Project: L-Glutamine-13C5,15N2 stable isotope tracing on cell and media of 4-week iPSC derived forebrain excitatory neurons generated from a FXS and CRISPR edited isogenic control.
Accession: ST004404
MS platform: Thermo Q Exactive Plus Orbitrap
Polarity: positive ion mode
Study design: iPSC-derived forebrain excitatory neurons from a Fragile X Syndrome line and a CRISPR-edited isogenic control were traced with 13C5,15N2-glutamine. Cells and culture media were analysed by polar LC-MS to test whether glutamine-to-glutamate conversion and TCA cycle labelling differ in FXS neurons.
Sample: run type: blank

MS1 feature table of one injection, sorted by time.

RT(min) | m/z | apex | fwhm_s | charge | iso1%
8.55 | 82.053 | 1.3e5 | 22 | - | -
8.55 | 171.088 | 1.1e5 | 12 | - | -
8.55 | 382.068 | 1.1e5 | 12 | - | -
8.55 | 582.272 | 9.1e4 | 48 | - | -
8.55 | 271.021 | 8.8e4 | 9 | - | -
8.55 | 460.232 | 8.6e4 | 6 | - | -
8.55 | 153.071 | 8.3e4 | 6 | - | -
8.55 | 290.066 | 7.5e4 | 10 | - | -
8.55 | 187.144 | 6.9e4 | 13 | - | -
8.55 | 405.199 | 6.8e4 | 38 | - | -
8.55 | 122.097 | 6.7e4 | 17 | - | -
8.58 | 153.077 | 6.4e5 | 12 | - | -
8.58 | 156.071 | 4.0e5 | 14 | - | -
8.58 | 156.084 | 3.3e5 | 26 | - | -
8.58 | 231.134 | 3.0e5 | 12 | - | -
8.58 | 198.038 | 2.9e5 | 10 | - | -
8.58 | 271.126 | 2.4e5 | 13 | - | -
8.58 | 233.062 | 2.3e5 | 12 | - | -
8.58 | 255.044 | 2.2e5 | 13 | - | -
8.58 | 411.197 | 1.9e5 | 12 | - | -
8.58 | 88.058 | 1.8e5 | 10 | - | -
8.58 | 156.091 | 1.5e5 | 13 | - | -
8.58 | 281.086 | 1.3e5 | 7 | - | -
8.58 | 244.078 | 9.8e4 | 12 | - | -
8.58 | 110.076 | 9.4e4 | 10 | - | -
8.58 | 275.103 | 9.0e4 | 25 | - | -
8.58 | 84.064 | 8.6e4 | 27 | - | -
8.58 | 303.068 | 8.5e4 | 9 | - | -
8.58 | 214.067 | 8.2e4 | 10 | - | -
8.58 | 96.064 | 6.7e4 | 16 | - | -
8.58 | 165.988 | 6.6e4 | 13 | - | -
8.58 | 270.148 | 5.4e4 | 23 | - | -
8.58 | 164.092 | 5.2e4 | 12 | - | -
8.60 | 381.079 | 5.9e5 | 38 | 1 | 17
8.60 | 156.082 | 2.2e5 | 25 | - | -
8.60 | 277.038 | 1.8e5 | 14 | - | -
8.60 | 377.185 | 1.4e5 | 29 | - | -
8.60 | 367.110 | 1.4e5 | 26 | - | -
8.60 | 132.066 | 1.2e5 | 29 | - | -
8.60 | 198.124 | 1.0e5 | 91 | - | -
8.60 | 214.099 | 9.1e4 | 84 | - | -
8.60 | 118.061 | 9.0e4 | 6 | - | -
8.60 | 708.511 | 9.0e4 | 78 | - | -
8.60 | 120.056 | 8.5e4 | 7 | - | -
8.60 | 156.095 | 8.2e4 | 7 | - | -
8.60 | 245.101 | 8.0e4 | 30 | - | -
8.60 | 471.161 | 7.5e4 | 19 | - | -
8.60 | 156.991 | 6.4e4 | 14 | - | -
8.60 | 126.128 | 5.6e4 | 14 | - | -
8.62 | 252.049 | 1.4e5 | 32 | - | -
8.65 | 175.108 | 1.6e5 | 14 | - | -
8.65 | 305.145 | 1.0e5 | 13 | - | -
8.65 | 210.072 | 9.5e4 | 16 | - | -
8.65 | 234.134 | 8.5e4 | 13 | - | -
8.67 | 422.127 | 2.6e5 | 12 | - | -
8.67 | 247.140 | 1.1e5 | 12 | - | -
8.67 | 163.087 | 6.8e4 | 43 | - | -
8.67 | 206.067 | 5.2e4 | 35 | - | -
8.67 | 193.095 | 5.2e4 | 22 | - | -
8.70 | 455.186 | 2.1e5 | 26 | - | -
8.70 | 184.073 | 7.7e4 | 10 | - | -
8.70 | 367.121 | 5.9e4 | 9 | - | -
8.70 | 342.139 | 5.4e4 | 9 | - | -
8.72 | 159.076 | 3.0e5 | 12 | - | -
8.72 | 198.085 | 3.0e5 | 12 | - | -
8.72 | 364.121 | 2.8e5 | 27 | - | -
8.72 | 259.140 | 1.8e5 | 13 | - | -
8.72 | 575.266 | 1.2e5 | 27 | - | -
8.72 | 148.133 | 1.1e5 | 9 | - | -
8.72 | 214.059 | 9.5e4 | 7 | - | -
8.72 | 138.058 | 8.1e4 | 9 | - | -
8.72 | 200.128 | 7.4e4 | 42 | - | -
8.72 | 122.060 | 6.9e4 | 69 | - | -
8.72 | 202.098 | 6.1e4 | 46 | - | -
8.72 | 88.096 | 4.3e4 | 14 | - | -
8.74 | 509.175 | 3.7e5 | 10 | 1 | 18
8.74 | 89.108 | 3.2e5 | 85 | - | -
8.74 | 453.208 | 3.1e5 | 12 | 1 | 27
8.74 | 176.103 | 2.9e5 | 13 | - | -
8.74 | 704.288 | 2.3e5 | 10 | 1 | 25
8.74 | 168.066 | 2.3e5 | 267 | - | -
8.74 | 339.102 | 1.3e5 | 9 | - | -
8.74 | 294.155 | 1.3e5 | 65 | - | -
8.74 | 373.158 | 1.3e5 | 13 | - | -
8.74 | 310.169 | 1.0e5 | 13 | - | -
8.74 | 208.118 | 9.6e4 | 19 | - | -
8.74 | 500.175 | 8.6e4 | 19 | - | -
8.74 | 600.283 | 6.0e4 | 56 | - | -
8.74 | 365.207 | 5.6e4 | 33 | - | -
8.74 | 200.165 | 5.2e4 | 22 | - | -
8.77 | 88.113 | 3.5e5 | 35 | - | -
8.77 | 515.183 | 2.3e5 | 14 | 1 | 23
8.77 | 291.155 | 1.4e5 | 13 | - | -
8.77 | 213.094 | 5.3e4 | 39 | - | -
8.77 | 127.039 | 4.5e4 | 14 | - | -
8.79 | 246.134 | 1.7e5 | 38 | - | -
8.79 | 185.129 | 7.9e4 | 42 | - | -
8.79 | 302.196 | 6.8e4 | 51 | - | -
8.79 | 94.046 | 5.6e4 | 12 | - | -
8.82 | 597.248 | 1.3e5 | 17 | - | -
8.82 | 459.110 | 7.0e4 | 10 | - | -
8.82 | 82.014 | 6.6e4 | 12 | - | -
8.82 | 164.107 | 4.8e4 | 19 | - | -
8.84 | 375.143 | 1.2e5 | 12 | - | -
8.84 | 478.193 | 1.2e5 | 19 | - | -
8.84 | 298.116 | 9.4e4 | 7 | - | -
8.84 | 165.051 | 7.9e4 | 30 | - | -
8.87 | 316.127 | 2.3e5 | 12 | - | -
8.87 | 429.279 | 6.5e4 | 36 | - | -
8.87 | 162.092 | 5.8e4 | 16 | - | -
8.87 | 75.064 | 4.4e4 | 19 | - | -
8.89 | 445.094 | 1.8e5 | 12 | - | -
8.89 | 170.129 | 7.6e4 | 81 | - | -
8.89 | 186.113 | 7.5e4 | 75 | - | -
8.89 | 132.056 | 5.9e4 | 14 | - | -
8.89 | 269.211 | 5.5e4 | 16 | - | -
8.89 | 184.133 | 4.9e4 | 7 | - | -
8.89 | 130.098 | 4.9e4 | 13 | - | -
8.89 | 110.097 | 4.6e4 | 12 | - | -
8.91 | 198.087 | 1.2e5 | 58 | - | -
8.91 | 126.128 | 8.3e4 | 36 | - | -
8.91 | 120.056 | 5.8e4 | 39 | - | -
8.91 | 284.331 | 4.7e4 | 19 | - | -
8.94 | 130.123 | 1.0e5 | 82 | - | -
8.94 | 262.108 | 7.6e4 | 28 | - | -
8.94 | 241.129 | 7.5e4 | 12 | - | -
8.94 | 211.108 | 6.2e4 | 10 | - | -
8.94 | 212.128 | 5.8e4 | 12 | - | -
8.94 | 186.149 | 5.6e4 | 33 | - | -
8.94 | 180.138 | 4.4e4 | 16 | - | -
8.96 | 122.007 | 1.3e5 | 71 | - | -
8.96 | 186.944 | 1.0e5 | 62 | - | -
8.96 | 108.045 | 8.0e4 | 91 | - | -
8.96 | 212.106 | 7.1e4 | 65 | - | -
8.96 | 453.343 | 6.3e4 | 51 | - | -
8.96 | 234.134 | 6.1e4 | 16 | - | -
8.96 | 238.180 | 4.9e4 | 13 | - | -
8.99 | 128.954 | 7.4e5 | 38 | - | -
8.99 | 215.139 | 9.1e4 | 88 | - | -
8.99 | 168.102 | 9.0e4 | 72 | - | -
8.99 | 137.984 | 8.7e4 | 26 | - | -
8.99 | 126.111 | 7.6e4 | 43 | - | -
8.99 | 387.087 | 6.2e4 | 20 | - | -
8.99 | 267.045 | 6.0e4 | 16 | - | -
8.99 | 202.922 | 5.9e4 | 16 | - | -
8.99 | 220.118 | 3.8e4 | 12 | - | -
9.01 | 100.076 | 3.7e5 | 88 | - | -
9.01 | 339.264 | 1.7e5 | 62 | - | -
9.01 | 163.112 | 8.7e4 | 54 | - | -
9.01 | 99.100 | 4.4e4 | 6 | - | -
9.03 | 172.072 | 1.5e5 | 13 | - | -
9.03 | 168.113 | 7.2e4 | 42 | - | -
9.03 | 232.118 | 5.9e4 | 30 | - | -
9.03 | 208.170 | 5.9e4 | 7 | - | -
9.03 | 168.946 | 5.1e4 | 9 | - | -
9.03 | 82.053 | 4.9e4 | 15 | - | -
9.06 | 144.982 | 7.4e5 | 127 | - | -
9.06 | 155.118 | 2.5e5 | 78 | - | -
9.06 | 388.181 | 1.5e5 | 42 | - | -
9.06 | 220.133 | 1.1e5 | 82 | - | -
9.06 | 100.022 | 1.1e5 | 28 | - | -
9.06 | 169.134 | 9.1e4 | 95 | - | -
9.06 | 133.076 | 8.0e4 | 36 | - | -
9.06 | 277.010 | 6.6e4 | 13 | - | -
9.06 | 177.102 | 6.3e4 | 45 | - | -
9.06 | 97.029 | 5.9e4 | 17 | - | -
9.06 | 204.087 | 5.8e4 | 9 | - | -
9.06 | 115.050 | 5.8e4 | 29 | - | -
9.06 | 160.116 | 5.3e4 | 13 | - | -
9.06 | 164.070 | 5.0e4 | 19 | - | -
9.06 | 311.269 | 4.9e4 | 26 | - | -
9.06 | 251.970 | 4.7e4 | 10 | - | -
9.08 | 125.108 | 7.4e5 | 71 | - | -
9.08 | 135.117 | 4.2e4 | 20 | - | -
9.11 | 235.996 | 3.4e5 | 19 | - | -
9.11 | 127.123 | 1.1e5 | 40 | - | -
9.11 | 331.003 | 6.2e4 | 16 | - | -
9.11 | 418.111 | 5.6e4 | 9 | - | -
9.11 | 179.093 | 5.1e4 | 14 | - | -
9.13 | 257.978 | 1.3e5 | 17 | - | -
9.13 | 100.040 | 9.6e4 | 71 | - | -
9.13 | 311.958 | 6.8e4 | 19 | - | -
9.13 | 112.059 | 6.4e4 | 43 | - | -
9.13 | 276.144 | 4.9e4 | 12 | - | -
9.13 | 178.098 | 4.8e4 | 10 | - | -
9.13 | 597.247 | 4.2e4 | 6 | - | -
9.16 | 146.027 | 5.9e5 | 23 | - | -
9.16 | 228.171 | 7.6e4 | 80 | - | -
9.16 | 633.270 | 7.2e4 | 13 | - | -
9.16 | 586.214 | 6.5e4 | 22 | - | -
9.16 | 288.979 | 5.9e4 | 17 | - | -
9.16 | 398.265 | 5.6e4 | 30 | - | -
9.16 | 184.133 | 5.0e4 | 13 | - | -
9.16 | 188.092 | 4.6e4 | 19 | - | -
9.18 | 188.128 | 8.5e4 | 93 | - | -
9.18 | 148.087 | 8.3e4 | 78 | - | -
9.18 | 87.056 | 8.0e4 | 46 | - | -
9.18 | 84.064 | 6.8e4 | 9 | - | -
9.18 | 164.082 | 6.4e4 | 35 | - | -
9.18 | 439.975 | 5.9e4 | 10 | - | -
9.18 | 175.144 | 5.3e4 | 28 | - | -
9.20 | 98.097 | 5.1e5 | 236 | - | -
9.20 | 289.976 | 1.3e5 | 14 | - | -
9.20 | 108.081 | 9.1e4 | 49 | - | -
9.20 | 124.044 | 8.1e4 | 23 | - | -
9.20 | 296.055 | 7.9e4 | 19 | - | -
9.20 | 234.185 | 6.8e4 | 71 | - | -
9.20 | 150.103 | 6.1e4 | 17 | - | -
9.20 | 154.134 | 5.6e4 | 22 | - | -
9.20 | 142.142 | 4.9e4 | 10 | - | -
9.20 | 89.060 | 4.7e4 | 12 | - | -
9.23 | 284.995 | 3.2e5 | 12 | - | -
9.23 | 166.098 | 1.1e5 | 82 | - | -
9.23 | 140.038 | 8.8e4 | 78 | - | -
9.23 | 435.056 | 7.9e4 | 7 | - | -
9.23 | 88.096 | 4.8e4 | 12 | - | -
9.23 | 142.098 | 4.6e4 | 10 | - | -
9.23 | 175.108 | 4.0e4 | 7 | - | -
9.25 | 263.013 | 5.2e5 | 12 | - | -
9.25 | 143.118 | 1.1e5 | 29 | - | -
9.25 | 306.977 | 1.0e5 | 12 | - | -
9.25 | 286.310 | 6.8e4 | 35 | - | -
9.25 | 155.107 | 6.4e4 | 25 | - | -
9.25 | 290.269 | 5.7e4 | 36 | - | -
9.25 | 133.080 | 5.4e4 | 22 | - | -
9.25 | 182.118 | 5.2e4 | 14 | - | -
9.25 | 194.033 | 4.7e4 | 9 | - | -
9.28 | 215.114 | 4.1e5 | 14 | - | -
9.28 | 411.197 | 1.1e5 | 19 | - | -
9.28 | 285.021 | 1.1e5 | 7 | - | -
9.28 | 304.027 | 1.0e5 | 10 | - | -
9.28 | 137.082 | 9.5e4 | 43 | - | -
9.28 | 227.139 | 7.3e4 | 13 | - | -
9.28 | 278.987 | 7.1e4 | 7 | - | -
9.28 | 85.029 | 6.4e4 | 30 | - | -
9.28 | 326.009 | 6.2e4 | 7 | - | -
9.28 | 433.179 | 5.7e4 | 22 | - | -
9.28 | 367.164 | 5.3e4 | 14 | - | -
9.30 | 167.082 | 3.0e5 | 243 | - | -
9.30 | 249.045 | 2.2e5 | 12 | - | -
9.30 | 91.095 | 6.0e4 | 43 | - | -
9.30 | 280.119 | 4.9e4 | 10 | - | -
9.32 | 134.118 | 1.1e5 | 95 | - | -
9.32 | 238.180 | 6.6e4 | 13 | - | -
9.32 | 186.961 | 6.1e4 | 29 | - | -
9.35 | 75.100 | 5.8e5 | 195 | - | -
9.35 | 445.164 | 1.1e5 | 26 | - | -
9.35 | 131.090 | 5.6e4 | 9 | - | -
9.35 | 398.232 | 5.4e4 | 54 | - | -
9.35 | 132.056 | 5.2e4 | 12 | - | -
9.37 | 189.123 | 4.0e5 | 13 | - | -
9.37 | 552.257 | 1.8e5 | 14 | - | -
9.37 | 369.103 | 9.1e4 | 12 | - | -
9.37 | 186.124 | 8.1e4 | 67 | - | -
9.37 | 233.075 | 7.7e4 | 13 | - | -
9.37 | 270.148 | 7.4e4 | 23 | - | -
9.37 | 234.134 | 6.7e4 | 19 | - | -
9.37 | 172.112 | 4.9e4 | 22 | - | -
9.37 | 77.291 | 4.6e4 | 6 | - | -
9.40 | 95.061 | 7.0e5 | 16 | 1 | 7
9.40 | 542.235 | 6.6e5 | 14 | 1 | 19
9.40 | 273.144 | 5.5e5 | 13 | 1 | 14
9.40 | 520.254 | 3.8e5 | 22 | 1 | 29
9.40 | 353.192 | 3.5e5 | 35 | - | -
9.40 | 493.200 | 1.7e5 | 10 | - | -
9.40 | 252.119 | 1.5e5 | 16 | - | -
9.40 | 375.111 | 1.4e5 | 19 | - | -
9.40 | 233.087 | 1.4e5 | 13 | - | -
9.40 | 227.079 | 1.3e5 | 10 | - | -
9.40 | 225.123 | 1.3e5 | 26 | - | -
9.40 | 137.107 | 1.2e5 | 94 | - | -
9.40 | 661.287 | 1.0e5 | 12 | - | -
9.40 | 353.155 | 9.1e4 | 19 | - | -
9.40 | 530.274 | 7.8e4 | 22 | - | -
9.40 | 413.139 | 6.4e4 | 6 | - | -
9.40 | 115.051 | 6.0e4 | 17 | - | -
9.40 | 185.184 | 5.9e4 | 42 | - | -
9.40 | 232.140 | 5.8e4 | 14 | - | -
9.40 | 317.151 | 5.4e4 | 10 | - | -
9.40 | 184.097 | 5.0e4 | 14 | - | -
9.42 | 353.129 | 5.8e5 | 17 | 1 | 16
9.42 | 455.186 | 2.0e5 | 23 | - | -
9.42 | 280.169 | 1.4e5 | 67 | - | -
9.42 | 103.087 | 1.1e5 | 84 | - | -
9.42 | 281.164 | 1.0e5 | 48 | - | -
9.42 | 271.114 | 7.7e4 | 13 | - | -
9.42 | 683.268 | 6.9e4 | 7 | - | -
9.42 | 405.199 | 6.4e4 | 26 | - | -
9.42 | 600.283 | 6.1e4 | 19 | - | -
9.42 | 232.118 | 5.8e4 | 10 | - | -
9.45 | 237.196 | 1.0e5 | 105 | - | -
9.45 | 208.118 | 9.5e4 | 26 | - | -
9.45 | 112.112 | 9.3e4 | 77 | - | -
9.45 | 137.065 | 8.8e4 | 62 | - | -
9.45 | 582.273 | 8.2e4 | 29 | - | -
9.45 | 154.123 | 7.0e4 | 75 | - | -
9.45 | 88.096 | 6.7e4 | 10 | - | -
9.45 | 127.050 | 6.1e4 | 42 | - | -
9.45 | 198.128 | 5.6e4 | 41 | - | -
9.45 | 275.103 | 5.6e4 | 17 | - | -
9.45 | 159.100 | 5.1e4 | 16 | - | -
9.45 | 210.113 | 5.1e4 | 26 | - | -
9.47 | 83.086 | 9.7e4 | 71 | - | -
9.47 | 74.095 | 8.0e4 | 38 | - | -
9.47 | 200.128 | 6.9e4 | 33 | - | -
9.47 | 262.049 | 6.7e4 | 9 | - | -
9.49 | 228.123 | 9.3e4 | 68 | - | -
9.49 | 161.096 | 8.3e4 | 67 | - | -
9.49 | 183.113 | 7.7e4 | 74 | - | -
9.49 | 170.097 | 7.0e4 | 39 | - | -
9.49 | 250.093 | 4.0e4 | 10 | - | -
9.52 | 175.123 | 9.8e4 | 64 | - | -
9.52 | 192.102 | 8.5e4 | 69 | - | -
9.52 | 137.984 | 8.3e4 | 29 | - | -
9.52 | 218.125 | 8.2e4 | 9 | - | -
9.52 | 245.101 | 6.6e4 | 43 | - | -
9.52 | 163.087 | 5.7e4 | 9 | - | -
9.52 | 365.207 | 5.1e4 | 10 | - | -
9.54 | 144.928 | 2.2e5 | 62 | - | -
9.54 | 244.067 | 9.7e4 | 10 | - | -
9.54 | 150.074 | 7.6e4 | 72 | - | -
9.57 | 285.093 | 9.7e4 | 13 | - | -
9.57 | 527.158 | 9.2e4 | 25 | - | -
9.57 | 203.053 | 6.8e4 | 9 | - | -
9.57 | 150.091 | 6.8e4 | 32 | - | -
9.57 | 209.059 | 6.7e4 | 10 | - | -
9.57 | 239.128 | 6.2e4 | 14 | - | -
9.59 | 447.048 | 3.0e5 | 12 | - | -
9.59 | 417.377 | 1.7e5 | 10 | - | -
9.59 | 441.040 | 1.6e5 | 10 | - | -
9.59 | 202.069 | 1.1e5 | 20 | - | -
9.59 | 243.033 | 1.1e5 | 10 | - | -
9.59 | 436.342 | 8.7e4 | 72 | - | -
9.59 | 161.128 | 7.3e4 | 14 | - | -
9.59 | 280.162 | 6.0e4 | 16 | - | -
9.61 | 149.071 | 7.0e5 | 240 | - | -
9.61 | 278.248 | 1.3e5 | 67 | - | -
9.61 | 271.143 | 1.2e5 | 82 | - | -
9.61 | 165.102 | 1.2e5 | 69 | - | -
9.61 | 447.034 | 1.1e5 | 12 | - | -
9.61 | 195.113 | 1.1e5 | 84 | - | -
9.61 | 167.093 | 9.7e4 | 76 | - | -
9.61 | 146.154 | 8.8e4 | 87 | - | -
9.61 | 133.080 | 8.1e4 | 23 | - | -
9.61 | 129.055 | 8.0e4 | 75 | - | -
9.61 | 200.041 | 6.1e4 | 22 | - | -
9.61 | 263.067 | 5.7e4 | 17 | - | -
9.61 | 204.087 | 4.6e4 | 9 | - | -
9.64 | 385.073 | 7.9e5 | 12 | 1 | 16
9.64 | 95.061 | 5.7e5 | 151 | - | -
9.64 | 124.041 | 1.8e5 | 68 | - | -
9.64 | 182.084 | 1.1e5 | 16 | - | -
9.64 | 153.066 | 8.1e4 | 19 | - | -
9.64 | 164.107 | 7.5e4 | 10 | - | -
9.64 | 150.027 | 6.7e4 | 12 | - | -
9.64 | 429.279 | 6.6e4 | 12 | - | -
9.64 | 117.139 | 5.7e4 | 13 | - | -
9.64 | 115.050 | 5.4e4 | 12 | - | -
9.64 | 206.067 | 5.4e4 | 23 | - | -
9.66 | 104.112 | 7.8e5 | 19 | - | -
9.66 | 239.069 | 1.5e5 | 16 | - | -
9.66 | 120.973 | 1.2e5 | 17 | - | -
9.66 | 259.190 | 7.6e4 | 67 | - | -
9.66 | 269.211 | 7.2e4 | 38 | - | -
9.66 | 165.071 | 6.6e4 | 19 | - | -
9.66 | 181.031 | 6.5e4 | 17 | - | -
9.66 | 133.076 | 6.5e4 | 16 | - | -
9.69 | 104.113 | 6.0e5 | 12 | - | -
9.69 | 104.101 | 5.9e5 | 17 | - | -
9.69 | 106.111 | 5.0e5 | 16 | - | -
9.69 | 104.119 | 4.4e5 | 10 | - | -
9.69 | 349.037 | 2.2e5 | 12 | - | -
9.69 | 104.095 | 1.8e5 | 10 | - | -
9.69 | 469.030 | 1.6e5 | 9 | - | -
9.69 | 153.102 | 1.3e5 | 158 | - | -
9.69 | 425.052 | 8.2e4 | 12 | - | -
9.69 | 186.961 | 5.8e4 | 9 | - | -
9.69 | 164.092 | 5.7e4 | 9 | - | -
9.71 | 316.127 | 2.4e5 | 10 | - | -
9.73 | 140.053 | 1.2e5 | 19 | - | -
9.73 | 173.165 | 6.5e4 | 9 | - | -
9.73 | 232.170 | 6.2e4 | 17 | - | -
9.76 | 371.111 | 7.1e4 | 9 | - | -
9.76 | 170.096 | 7.0e4 | 10 | - | -
9.76 | 75.064 | 6.1e4 | 12 | - | -
9.76 | 157.989 | 5.7e4 | 20 | - | -
9.78 | 252.993 | 1.1e5 | 7 | - | -
9.78 | 146.165 | 7.1e4 | 16 | - | -
9.81 | 124.041 | 2.1e5 | 19 | - | -
9.83 | 381.135 | 3.6e5 | 10 | - | -
9.83 | 375.128 | 2.1e5 | 17 | - | -
9.83 | 241.155 | 1.3e5 | 16 | - | -
9.83 | 403.117 | 9.5e4 | 6 | - | -
9.83 | 101.060 | 7.4e4 | 91 | - | -
9.83 | 164.128 | 6.7e4 | 16 | - | -
9.83 | 208.170 | 6.1e4 | 7 | - | -
9.83 | 237.164 | 5.8e4 | 14 | - | -
9.85 | 84.081 | 7.1e5 | 11 | - | -
9.85 | 381.123 | 1.9e5 | 7 | - | -
9.85 | 340.259 | 9.5e4 | 87 | - | -
